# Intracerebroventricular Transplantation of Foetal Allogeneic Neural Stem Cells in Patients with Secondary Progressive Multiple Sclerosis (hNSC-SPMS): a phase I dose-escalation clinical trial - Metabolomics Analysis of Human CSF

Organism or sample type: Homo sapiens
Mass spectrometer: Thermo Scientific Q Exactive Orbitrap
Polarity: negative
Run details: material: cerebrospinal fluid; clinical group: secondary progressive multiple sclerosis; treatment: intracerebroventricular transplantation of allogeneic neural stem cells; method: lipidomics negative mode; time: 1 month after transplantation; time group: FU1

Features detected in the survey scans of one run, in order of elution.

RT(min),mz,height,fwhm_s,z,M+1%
4.74,127.000,2.8e4,3,-,-
4.74,325.017,2.7e4,2,-,-
4.74,291.008,2.4e4,2,-,-
4.74,282.949,2.0e4,4,-,-
4.74,154.946,1.9e4,3,-,-
4.74,373.011,1.5e4,2,-,-
4.74,168.002,1.0e4,3,-,-
4.74,174.933,7.6e3,3,-,-
4.75,259.122,8.6e3,3,-,-
4.75,232.109,6.2e3,6,-,-
4.76,286.167,2.5e4,7,-,-
4.76,341.208,8.5e3,11,-,-
4.76,308.162,6.8e3,3,-,-
4.76,229.164,6.7e3,2,-,-
4.76,206.118,5.9e3,5,-,-
4.77,226.108,1.0e4,10,-,-
4.77,178.087,7.9e3,12,-,-
4.77,208.098,7.8e3,11,-,-
4.77,213.113,6.7e3,3,-,-
4.77,667.142,6.2e3,4,-,-
4.78,345.016,1.6e4,7,-,-
4.78,543.119,8.1e3,3,-,-
4.78,274.167,6.1e3,6,-,-
4.78,223.377,1.7e4,14,-,-
4.78,411.024,1.3e4,11,-,-
4.78,597.100,1.0e4,16,-,-
4.78,449.062,7.8e3,11,-,-
4.78,438.828,7.7e3,14,-,-
4.78,270.155,6.9e3,4,-,-
4.78,282.995,6.7e3,7,-,-
4.78,263.140,6.6e3,3,-,-
4.78,158.126,6.4e3,4,-,-
4.78,240.124,5.7e3,3,-,-
4.79,150.988,9.3e3,13,-,-
4.79,263.013,8.7e3,4,-,-
4.79,505.052,8.4e3,10,-,-
4.79,130.086,7.2e3,7,-,-
4.79,214.108,6.9e3,8,-,-
4.79,210.066,6.9e3,10,-,-
4.79,169.123,6.6e3,5,-,-
